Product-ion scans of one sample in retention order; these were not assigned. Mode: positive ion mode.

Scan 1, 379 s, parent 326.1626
peak_mz:
308.2569 281.3300 243.1086 309.2136 266.2902 251.0672 268.3182 245.2433 290.2445 224.2107 123.1539 298.2350 181.2090 304.8401 279.3341 184.0853 124.1253 180.2205 263.2844 280.2445 179.1679 252.2360
rel. int.:
100 60 57 40 24 17 15 12 11 10 9 8 8 8 8 8 7 7 7 7 6 6

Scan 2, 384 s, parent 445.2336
peak_mz:
429.0264 329.1577 427.3555 385.1582 255.1662 436.9052 382.2832 400.7614 371.3320 313.2222 357.3760 361.3521 369.2056 387.2881 269.1732 340.9746 239.1773 299.3514 266.1200 376.3517 283.2638 327.2707
rel. int.:
100 18 16 15 12 11 10 9 8 8 8 7 6 6 6 6 5 5 5 5 4 4

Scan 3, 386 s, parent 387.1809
peak_mz:
104.9908 281.1208 263.0753 126.9769 265.1187 369.2922 118.9743 144.9689 233.1073 245.1366 96.9756 137.0449 331.2890 239.1403 271.2477 370.2390 203.1527 342.2153 103.0762 313.3068 109.0363 215.0789
rel. int.:
100 49 16 15 10 8 7 5 5 4 4 3 3 2 2 2 2 2 2 2 2 1

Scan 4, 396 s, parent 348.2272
peak_mz:
330.2682 331.2802 316.2434 320.2397 265.2123 285.2788 288.1629 303.3214 302.2913 264.2422 241.9309 257.1756 262.0944 312.2853 236.2957 211.0023 339.9021 251.1690 202.2047 304.1189 229.0007 192.1648
rel. int.:
100 69 35 32 24 22 15 14 13 12 12 12 12 12 12 11 11 10 9 9 9 9

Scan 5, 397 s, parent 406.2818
peak_mz:
361.2381 388.2952 389.1569 304.1737 362.2273 360.2137 371.2992 343.2233 370.3679 267.2473 306.3388 275.9368 123.0781 346.2328 303.2088 327.1608 130.1430 334.3024 333.1362 316.1849 245.1182 348.1549
rel. int.:
100 66 38 27 27 17 11 10 9 9 7 6 6 6 6 4 4 4 4 4 4 4

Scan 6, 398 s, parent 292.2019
peak_mz:
292.2026 262.0736 209.1290 261.0656 278.0685 218.1288 149.0597 274.1724 274.1964 249.1030 128.9534 233.1183 233.0687 130.8755 156.9962 124.9614 214.0795 275.2051 277.3026
rel. int.:
100 27 7 5 3 3 2 1 1 1 1 1 1 1 1 1 1 1 1

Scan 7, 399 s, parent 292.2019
peak_mz:
275.2447 274.2557 246.1258 257.2006 170.1071 126.0984 203.1204 247.2413 262.0754 233.1584 207.1667 209.1617 260.1285 261.1981 206.1838 220.1534 215.1669 123.9693 158.1168 237.1846 140.0919 127.0092
rel. int.:
100 94 39 34 33 30 27 26 25 24 23 23 22 19 17 15 14 13 13 13 12 12

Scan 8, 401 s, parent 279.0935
peak_mz:
204.9950 261.2057 148.9388 243.2814 221.2100 233.2043 219.0808 237.1114 165.1098 247.0896 203.1810 166.9935 223.0565 251.1209 235.1144 139.0500 217.1633 195.1412 181.1119 123.0957 191.1762 234.1364
rel. int.:
100 52 26 13 10 6 6 4 4 4 4 4 4 3 3 3 3 3 2 2 2 2

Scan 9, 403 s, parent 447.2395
peak_mz:
181.0235 402.2379 289.1043 345.2594 202.1569 259.1776
rel. int.:
100 98 97 6 6 6

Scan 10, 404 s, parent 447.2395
peak_mz:
289.1334 402.2501 429.2672 431.1286 141.1643 430.1876 389.3220 411.3150 388.4354 371.1775 311.1958 181.0488 359.1699 412.3247 99.0647 403.3273 279.2511 139.0583 255.2796 345.2742 373.2119 299.2419
rel. int.:
100 92 34 28 17 17 11 10 9 9 8 8 7 6 5 5 5 5 5 5 4 4

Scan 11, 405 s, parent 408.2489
peak_mz:
292.2498 391.3332 332.3076 363.3174 362.3235 360.3081 390.3264 373.3724 361.4385 389.4512 239.1761 227.1631 350.3385 277.0566 306.3787 133.0918 318.3827 293.2224 372.3745 307.3093 376.1767 302.3610
rel. int.:
100 48 35 32 18 16 11 7 6 3 3 3 3 2 2 2 2 1 1 1 1 1

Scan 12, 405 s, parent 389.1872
peak_mz:
105.0697 106.0730 333.1921 107.0762 315.1809 304.2052 311.1361
rel. int.:
100 60 57 12 9 3 2

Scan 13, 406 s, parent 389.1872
peak_mz:
333.2390 104.9541 106.0008 283.1461 371.2626 282.0963 372.2836 265.1364 126.9921 326.2699 107.1430 331.3300 329.1438 128.0490 264.2013 266.2674 380.4208 381.2372 235.1833 263.1722 267.2606 97.0655
rel. int.:
100 56 41 33 27 15 11 9 8 8 8 7 7 6 6 6 5 5 5 4 4 4

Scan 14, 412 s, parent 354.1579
peak_mz:
336.2282 337.3156 103.0352 319.1675 318.2013 251.1787 252.1256 294.3167 296.2970 309.2897 174.9932 270.3009 280.2482 137.1640 166.9933 335.2242 311.2148 266.2061 123.0180 236.1353 306.2218 186.1717
rel. int.:
100 74 51 32 24 23 21 17 17 16 15 12 11 9 8 8 8 7 7 7 6 6

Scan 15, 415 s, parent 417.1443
peak_mz:
381.2128 372.4015 399.3978 382.3126 329.0579 332.2401 357.2919 371.2948 361.3512 385.3940 271.2688 379.2516 209.1243 330.3515 265.2581 355.2988 159.1479 373.6589 262.2773 333.8622 319.2040 135.0722
rel. int.:
100 58 40 13 11 8 6 6 6 5 5 5 4 3 3 3 3 3 3 3 3 2

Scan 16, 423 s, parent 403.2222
peak_mz:
331.1697 203.0722 201.0819 202.0659 330.2191 385.2383 313.1591 329.1859 312.1869 311.1986 128.9418 386.1844 129.9742 183.0776 257.2665 184.1216 367.2666 384.4332 256.1501 111.0792 131.0229 147.0316
rel. int.:
100 44 42 33 30 21 18 14 5 4 4 3 3 3 2 2 2 2 2 2 2 2

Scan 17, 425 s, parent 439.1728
peak_mz:
439.1750 381.3658 421.2733 422.3363 379.2522 383.1093 394.3546 337.2343 431.0718 336.2784 350.3223 307.3206 303.0933 351.3510 279.1987 281.2324 407.3160 321.3704 193.0485 335.3434 416.1435 235.1078
rel. int.:
100 59 48 19 11 11 10 8 6 6 5 5 4 4 4 3 3 3 3 3 3 3

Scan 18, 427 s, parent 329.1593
peak_mz:
329.1641 98.9839 255.1199 174.9924 226.8850 176.9901 195.0994 226.2164 245.0862 197.1167 209.0975 115.1540 123.0411 90.0414 99.9194 201.1163 93.0852 161.2065 289.6879 289.6957
rel. int.:
100 77 28 23 11 8 7 5 5 5 5 3 3 3 3 3 3 3 2 2

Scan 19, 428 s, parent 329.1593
peak_mz:
201.0916 252.9963 311.2712 251.0416 255.1356 269.2730 226.2357 174.9825 245.1609 123.0471 129.0159 301.1203 312.3459 195.1459 197.1298 181.1480 285.2095 227.1970 225.1235 183.1848 244.2906 283.1770
rel. int.:
100 51 42 35 22 10 7 6 6 5 4 4 4 4 4 4 3 3 3 3 3 2

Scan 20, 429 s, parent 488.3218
peak_mz:
470.3873 430.3125 471.3924 362.1970 425.3564 480.2927 428.2921 452.1897 374.2256 368.1838 401.2546 387.2781 389.2778 415.3044 443.3811 376.3760 456.3734 388.4354 469.7309 372.2525 447.3527 339.3337
rel. int.:
100 75 72 64 59 43 42 40 40 36 33 33 33 31 27 25 24 21 21 20 18 17

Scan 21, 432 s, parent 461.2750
peak_mz:
359.2104 443.3232 416.3630 377.2562 444.4031 400.9209 452.9466 289.2088 429.3986 388.2890 398.2833 361.2520 425.3944 418.2804 373.4561 387.2120 331.1268 345.3713 374.4197 316.2373 138.0865 360.3538
rel. int.:
100 17 13 7 5 5 5 4 4 4 3 3 3 3 3 3 2 2 2 2 2 2

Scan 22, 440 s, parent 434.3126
peak_mz:
389.2035 388.2148 376.2570 387.2996 370.2408 416.2410 371.2067 282.0613 269.1502 105.0298 283.0385 281.1858 417.3253 268.1165 267.1719 384.8545 322.1126 334.8694
rel. int.:
100 64 42 6 4 4 4 3 3 3 2 2 2 2 2 1 1 1

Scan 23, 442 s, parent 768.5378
peak_mz:
376.3341 750.4531 751.6227 697.3398 498.3406 683.5750 369.3273 732.5079 393.4189 653.8491 446.3325 597.6579 270.2455 584.3408 382.3480 677.4208 530.6318 696.0757 559.1602 556.6738 497.4061 363.1392
rel. int.:
100 75 43 34 30 27 24 20 19 18 18 18 18 16 15 15 15 13 13 12 12 11

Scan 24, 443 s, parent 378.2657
peak_mz:
294.3502 303.3651 302.3712
rel. int.:
100 54 11

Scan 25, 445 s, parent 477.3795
peak_mz:
102.0429 376.2933 377.3044 378.2788 459.3755 421.2848
rel. int.:
100 16 11 2 2 1

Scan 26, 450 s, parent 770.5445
peak_mz:
395.3567 753.5982 685.3724 686.0469 655.5133 727.4164 570.4722 587.4244 583.3513 752.6218 371.3534 728.3518 650.5027 695.5090 491.4123 351.2903 432.3820 681.3387 642.9410 394.2202 644.2855 626.5106
rel. int.:
100 85 57 33 29 28 22 21 21 17 17 15 15 15 14 14 13 13 12 12 11 11

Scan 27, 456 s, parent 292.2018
peak_mz:
209.0930 274.2461 210.0522 275.1906 218.2159 219.1135 253.0083 125.0971 264.1505 157.2048 265.1869 251.1422 246.1448 149.0287 247.1945 192.0513
rel. int.:
100 38 29 26 10 5 3 2 2 2 2 1 1 1 1 1

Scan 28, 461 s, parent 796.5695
peak_mz:
398.3565 738.3420 421.4686 711.2528 778.3480 420.2454 638.3420 480.4210 528.1702 587.9083 399.9741 562.2099 779.6967 327.3642 241.0783 508.7641 761.6402 519.4224 615.1727 752.3237 510.0347 513.9999
rel. int.:
100 79 78 71 63 47 38 33 27 27 26 26 25 24 23 22 22 21 19 18 18 18

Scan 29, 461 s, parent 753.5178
peak_mz:
377.2625 376.2594 378.2650 457.7533 609.4222 218.1874 686.8270 143.8226 601.0989 173.1500 165.9904 126.8482 277.2159 141.8455
rel. int.:
100 63 55 3 2 2 2 2 2 2 2 2 2 2

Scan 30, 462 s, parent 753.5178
peak_mz:
377.2968 376.3114 378.2987
rel. int.:
100 60 59

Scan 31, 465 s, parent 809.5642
peak_mz:
434.2632 791.4706 750.4487 774.8719 757.6010 747.3373 766.4035 783.4675 705.2554 627.6763 792.4088 773.4922 765.3465 749.4800 658.5031 464.2905 416.2898 207.9790 505.5560 423.2844 767.5728 717.4926
rel. int.:
100 74 57 51 49 45 38 37 35 32 31 30 30 28 28 25 24 21 21 19 18 18

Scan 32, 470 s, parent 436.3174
peak_mz:
377.2661 376.2561 391.3702 378.3748 419.3282 418.3700 427.7721 400.2520 335.8746 404.4662 321.2062 227.2569 394.1025 315.3779 379.2570 362.0270 352.3013 350.8285 390.1725 229.1917 285.2237 322.9952
rel. int.:
100 31 14 13 12 11 5 3 3 3 2 2 2 2 2 2 2 2 2 2 1 1

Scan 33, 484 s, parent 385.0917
peak_mz:
341.1220 367.3486 366.3462 325.2955 339.2548 359.1695 349.3448 368.3338 342.2110 193.1112 249.1521 225.1393 293.3677 340.3220 255.3229 139.1134 231.1205 343.2359 353.2657 175.0504 149.1095 350.2383
rel. int.:
100 60 35 20 11 9 8 8 8 8 7 7 6 5 5 4 4 4 4 3 3 3

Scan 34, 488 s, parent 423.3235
peak_mz:
378.2652 377.2628 423.3222
rel. int.:
100 18 8

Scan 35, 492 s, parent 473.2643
peak_mz:
456.3461 455.3412 413.1241 415.3789 454.5067 428.3477 417.3457 329.1880 409.3858 376.3765 426.4498 225.1126 330.3416 427.6793 414.3357 199.1877 429.2101 313.2722 357.4304 341.3277 398.2460 392.4467
rel. int.:
100 71 55 55 39 35 26 21 21 19 15 15 15 14 13 13 13 13 12 12 12 10

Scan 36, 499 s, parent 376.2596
peak_mz:
293.1779 358.2646 302.2097 209.1359 292.2843 294.2182 359.3648
rel. int.:
100 71 41 13 7 7 6

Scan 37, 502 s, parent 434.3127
peak_mz:
376.3510 417.3394 416.4149 322.6752 225.1938 425.0968 321.0796 374.8629 371.3270 399.3295 396.2678 332.2306 205.1227 296.2210 334.9217 249.1852 392.3457 377.3479 262.2824 185.0737 220.1991 304.2844
rel. int.:
100 57 25 18 15 7 7 6 5 4 4 4 4 4 4 4 3 3 3 3 3 3

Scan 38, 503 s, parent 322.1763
peak_mz:
266.1823 304.2753 305.3314 277.2538 280.0392 276.1768 314.0303 290.2757 238.1811 287.3292 270.2767 149.1284 262.2422 210.1103 264.2330 294.2070 237.1389 164.0969 293.2976 244.2530 154.0554 210.7581
rel. int.:
100 22 6 5 4 3 3 3 3 2 2 2 2 2 2 1 1 1 1 1 1 1

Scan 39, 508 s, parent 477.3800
peak_mz:
102.0315 390.3502 460.3379 376.3406 364.3083 459.3124 442.3098 250.2422 421.2391 468.7811 365.3573 378.3435 432.2218 469.4248 417.1072 419.2024 377.2610 414.2356 441.2659 358.2573 445.4100 458.5295
rel. int.:
100 18 16 16 16 11 11 7 7 6 6 6 4 4 4 4 4 3 3 3 2 2

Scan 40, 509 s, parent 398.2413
peak_mz:
398.2444 380.2281 381.2572 363.3188 119.1495 339.0122 335.1847 353.3436 354.1837 268.1851 323.2952 340.3891 362.6988 322.3788 310.2610 309.3630 179.0935 307.2249 182.0231 195.1256 355.0384 238.0921
rel. int.:
100 28 24 12 9 6 5 5 5 5 4 4 4 4 3 3 3 3 3 2 2 2

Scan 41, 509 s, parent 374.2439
peak_mz:
374.2429 355.2491 318.1813 290.1860 299.1864 356.2563
rel. int.:
100 2 1 1 1 1

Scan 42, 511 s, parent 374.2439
peak_mz:
356.2944 357.2705 311.3514 169.1033 318.2825 290.2446 332.3162 151.1872 316.2987 253.2969 261.2725 333.2233 355.2990 300.2363 293.3344 167.0951 314.0276 203.2008 283.3160 344.2991 209.1110 248.8899
rel. int.:
100 79 45 17 15 14 12 12 9 8 8 7 7 7 7 7 6 6 6 5 5 5

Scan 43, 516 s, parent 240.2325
peak_mz:
222.1764 181.1501 224.0287 223.1911 195.2158 204.1710 163.1807 182.1869 121.1037 124.0597 167.1042 112.9013 207.2197 178.1157 166.2073 123.0307 155.1779 196.1616 133.0578 128.0515 138.0170 145.0235
rel. int.:
100 32 27 26 24 18 13 10 9 8 7 6 5 4 4 4 4 4 4 4 4 4

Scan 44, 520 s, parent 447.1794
peak_mz:
447.1776 391.1067 335.0458 374.2508 149.0246 148.0346 387.2591 259.0135 429.0960 175.0567 418.0776 142.8738 210.1304 109.0292 133.1007 126.8636 375.1384
rel. int.:
100 75 4 4 3 3 3 3 2 2 2 2 2 2 2 2 1

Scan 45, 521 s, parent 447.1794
peak_mz:
391.1051 374.3254 365.3368 431.1902 387.2943 430.3375 289.2442 429.2773 141.1400 403.3042 402.4067 346.1352 389.0894 401.4546 99.0475 428.4686 192.9703 384.2299 438.8103 392.3008 85.0614 360.3160
rel. int.:
100 37 19 18 15 14 10 10 6 5 4 4 3 3 3 3 3 3 2 2 2 2

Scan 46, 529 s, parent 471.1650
peak_mz:
385.1478 403.1114 193.0135 199.0756 386.1113 453.3691 427.2375 435.2113 454.4053 261.1731 404.1704 148.9352 217.1263 426.3194 371.2968 341.2240 452.3512 194.0507 425.4372 243.1517 413.4447 462.8389
rel. int.:
100 39 31 11 10 8 6 6 6 5 4 4 3 3 2 2 2 2 2 2 1 1

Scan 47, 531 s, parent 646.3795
peak_mz:
601.4066 529.3339 401.2460 201.0403 583.3608 329.1672 600.4609 511.3880 383.3316 528.5048
rel. int.:
100 22 13 6 4 3 3 3 1 1

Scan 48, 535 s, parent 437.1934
peak_mz:
420.2943 379.2649 392.3306 419.3133 210.2237 228.1218 377.2372 391.4174 401.3935 319.3327 336.2724 311.1517 405.1034 325.0383 404.1990 277.2444 409.3620 335.1363 374.4066 333.2533 140.0484 323.2228
rel. int.:
100 56 53 52 40 24 13 10 7 5 5 4 3 3 3 3 3 3 2 2 2 2

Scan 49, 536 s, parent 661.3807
peak_mz:
603.4103 602.0303 422.1400 274.2518 653.0202 587.5211 643.2504 456.0021 451.1904 511.2996 577.0396 629.8126 459.2983 286.0748 549.5385 624.0724 626.5286 559.4677 538.4050 562.3220 618.5089 327.9922
rel. int.:
100 74 68 64 44 42 40 38 36 36 34 29 26 26 25 24 24 24 22 21 21 20

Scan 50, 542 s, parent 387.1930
peak_mz:
331.1306 175.0156 387.1932 275.0681 231.0782 148.0347 101.0596
rel. int.:
100 12 10 9 8 7 2

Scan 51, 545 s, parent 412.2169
peak_mz:
394.2756 395.3148 351.0905 337.2662 329.2465 338.2047 393.2707 328.0568 349.2859 367.2356 326.9995 380.3727 283.1464 356.2754 339.2935 341.4062 369.4340 169.0667 335.2778 307.2498 354.4084 352.3365
rel. int.:
100 73 68 52 38 34 29 25 25 21 18 15 12 11 10 7 7 7 6 6 6 5

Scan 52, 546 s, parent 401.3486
peak_mz:
329.1909 201.0700 383.2710 343.3146 311.1732 183.1085 327.9152 129.0115 255.2673 365.2633 273.1954 363.2701 191.2049 265.2036 147.0698 384.2858 111.0222 330.2516 358.4292 369.3136 269.3116 385.4412
rel. int.:
100 83 35 22 18 7 7 6 6 4 4 3 3 3 3 3 3 2 2 2 2 2

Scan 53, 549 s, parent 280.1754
peak_mz:
125.0152 149.0237 149.0593 156.1007 245.7645 211.8161 120.9377 160.0989 186.0298
rel. int.:
100 49 39 27 24 23 23 22 20

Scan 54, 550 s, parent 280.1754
peak_mz:
144.9940 263.1016 88.9402 262.2230 150.8975 207.0461 206.0174 204.9511 244.2400 148.9530 119.0127 220.1064 248.3053 232.1441 138.0878 221.2065 229.1721 167.0599 159.0588 233.1483 180.1390 111.0684
rel. int.:
100 83 42 38 34 30 22 19 12 8 7 6 6 6 6 5 4 3 3 3 3 3

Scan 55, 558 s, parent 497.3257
peak_mz:
410.2202 441.2161 241.2099 435.0452 318.3493 96.9847 98.9411
rel. int.:
100 53 24 22 19 19 18

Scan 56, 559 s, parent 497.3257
peak_mz:
480.4432 410.3944 479.4860 439.4765 441.3990 488.8382 437.4256 421.3251 391.4504 321.3435 293.7485 165.0520 154.9525 363.1877 283.1575 263.2130 454.2035 320.2540 440.4348 307.2926 385.3235 433.2451
rel. int.:
100 64 48 47 29 15 14 10 9 8 6 6 6 6 6 5 5 5 5 5 5 5

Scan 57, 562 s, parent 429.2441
peak_mz:
412.2172 98.9840 343.0705 341.0184 193.0494 359.0276 195.0548 361.0801 194.0528 149.0236 342.0686 217.0869 371.9614 149.0445 208.9550 360.0757 324.9871 218.0891 311.1220 150.0268 111.0438 123.0410
rel. int.:
100 68 34 34 30 28 21 18 17 13 13 13 12 11 10 9 8 8 8 7 6 6

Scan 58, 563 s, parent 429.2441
peak_mz:
412.2483 341.0146 318.9195 411.3298 342.1250 343.1296 371.1303 329.1882 366.2533 369.2517 327.1317 195.0045 359.0589 311.2377 313.1951 360.9521 239.1344 388.1064 201.1156 345.2486 353.3827 194.0396
rel. int.:
100 15 11 10 7 5 3 3 3 3 2 2 2 2 2 2 1 1 1 1 1 1

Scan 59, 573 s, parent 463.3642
peak_mz:
376.3741 454.8640 446.2411 407.1690 445.2397 405.4067 431.3174 403.2610 161.0155 379.3012 389.4228 305.2608 225.1869 187.1209 383.4341 332.3150 390.1755 271.2117 394.3513 421.1970 295.7967 307.2532
rel. int.:
100 84 73 52 51 12 10 9 7 7 7 5 5 5 4 4 4 4 4 4 4 4

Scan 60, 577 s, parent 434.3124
peak_mz:
417.4315 416.4259 389.3349 319.3614 425.8109 376.3617 323.0959 392.4008 399.2432 332.3732 322.2040 403.3546 377.2224 320.8973 350.2981 324.8797 391.4781 402.3297 390.1569 333.2745 289.2462 360.3647
rel. int.:
100 35 33 31 29 24 20 18 13 11 10 9 8 7 7 6 5 5 5 4 4 4

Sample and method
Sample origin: Homo sapiens
Instrument: LTQ Orbitrap Velos
Sample: material: primary lung fibroblasts; treatment: mock infection (no virus); method: lipidomics LC-MS/MS, positive mode, HSS T3, LTQ Orbitrap Velos; time: 12 h
Data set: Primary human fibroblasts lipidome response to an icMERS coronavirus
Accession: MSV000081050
